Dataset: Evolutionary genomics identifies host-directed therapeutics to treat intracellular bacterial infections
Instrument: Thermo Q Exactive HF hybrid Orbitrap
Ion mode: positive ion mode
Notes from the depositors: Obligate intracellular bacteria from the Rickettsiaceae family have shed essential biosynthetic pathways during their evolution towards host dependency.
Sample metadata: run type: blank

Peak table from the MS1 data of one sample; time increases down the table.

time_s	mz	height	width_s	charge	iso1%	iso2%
632	1004.709	1.8e5	6	1	87	-
632	651.574	1.6e5	4	-	-	-
632	414.266	1.5e5	9	-	-	-
632	423.283	2.8e5	7	-	-	-
632	575.503	2.4e5	3	-	-	-
632	880.831	1.4e5	3	-	-	-
632	666.600	1.3e5	24	-	-	-
632	779.593	1.5e5	6	-	-	-
633	827.709	4.2e5	7	1	55	-
633	906.848	2.8e5	8	-	-	-
633	497.425	2.2e5	3	-	-	-
633	672.526	2.1e5	8	-	-	-
633	502.499	1.2e5	4	-	-	-
633	918.848	3.3e5	7	-	-	-
633	892.832	1.9e5	6	-	-	-
633	283.175	1.7e5	8	-	-	-
633	794.584	1.2e5	4	-	-	-
634	932.864	3.2e5	8	1	59	-
634	494.359	7.3e4	15	-	-	-
634	876.796	3.3e5	11	-	-	-
634	904.832	1.5e5	8	-	-	-
634	414.231	7.0e4	4	-	-	-
635	889.798	1.3e5	6	1	80	-
635	919.852	1.5e5	8	-	-	-
635	646.576	7.9e4	3	-	-	-
635	301.147	7.7e4	13	-	-	-
636	958.880	2.8e5	9	-	-	-
636	226.951	1.5e5	25	-	-	-
636	393.297	1.1e5	6	-	-	-
636	301.787	9.9e4	6	-	-	-
636	944.864	2.1e5	8	-	-	-
636	915.813	1.0e5	9	1	82	-
636	614.563	7.9e4	19	-	-	-
637	1470.414	1.1e5	4	-	-	-
637	1466.418	2.6e5	4	1	95	88
637	959.883	1.8e5	7	-	-	-
637	1465.417	1.8e5	4	-	-	-
637	902.814	1.7e5	7	1	49	-
637	1424.390	1.6e5	5	-	-	-
637	343.262	1.5e5	22	-	-	-
638	900.802	3.5e5	8	1	57	-
638	1425.391	2.5e5	4	1	109	90
638	905.757	1.3e5	10	1	81	-
638	309.131	1.1e5	23	-	-	-
639	984.895	7.3e4	14	-	-	-
639	441.209	1.1e5	22	-	-	-
640	694.496	1.1e5	22	1	63	-
640	595.588	2.5e5	24	-	-	-
642	810.754	2.5e5	9	1	53	-
642	589.531	1.3e5	21	-	-	-
642	816.712	7.8e4	8	-	-	-
642	553.505	7.3e4	20	-	-	-
643	361.235	1.2e5	15	-	-	-
643	632.598	1.2e5	13	-	-	-
644	398.187	1.3e5	20	-	-	-
644	596.592	9.3e4	17	-	-	-
644	429.319	7.4e4	20	-	-	-
644	894.847	7.3e4	14	-	-	-
645	836.770	3.2e5	8	-	-	-
645	375.028	7.8e4	11	-	-	-
645	842.728	7.2e4	9	-	-	-
645	815.710	1.3e5	10	-	-	-
645	342.247	8.0e4	21	-	-	-
645	862.786	4.1e5	8	1	66	-
645	560.521	7.6e4	22	-	-	-
645	356.290	7.0e4	11	-	-	-
646	329.247	2.5e5	21	-	-	-
646	837.773	1.8e5	9	1	40	-
646	947.882	7.6e4	7	-	-	-
647	686.439	2.3e5	23	-	-	-
647	867.741	1.6e5	8	1	68	-
647	841.725	1.2e5	9	-	-	-
647	889.803	1.2e5	8	-	-	-
647	723.512	1.1e5	19	-	-	-
647	301.797	1.1e5	6	-	-	-
647	258.279	8.5e4	23	-	-	-
648	413.266	3.2e5	24	-	-	-
648	457.350	8.5e4	21	-	-	-
648	844.793	7.6e4	3	-	-	-
648	285.131	2.3e5	23	-	-	-
649	332.290	3.0e5	22	-	-	-
649	623.620	2.1e5	20	-	-	-
649	608.525	1.1e5	23	-	-	-
649	443.334	1.2e5	22	-	-	-
650	241.222	9.8e4	22	-	-	-
650	399.308	9.4e4	21	-	-	-
650	687.443	7.5e4	22	-	-	-
650	329.157	2.4e5	115	-	-	-
650	354.160	1.5e5	22	-	-	-
651	413.324	7.5e4	20	-	-	-
651	569.433	8.5e4	20	-	-	-
652	1498.410	1.3e5	4	1	142	-
652	359.240	7.8e4	20	-	-	-
652	301.793	1.5e5	6	-	-	-
653	1539.435	1.4e5	4	1	149	-
653	385.292	9.2e4	20	-	-	-
654	414.231	7.7e4	8	-	-	-
654	515.424	1.6e5	3	-	-	-
654	944.863	9.7e4	3	-	-	-
654	801.720	9.0e4	3	-	-	-
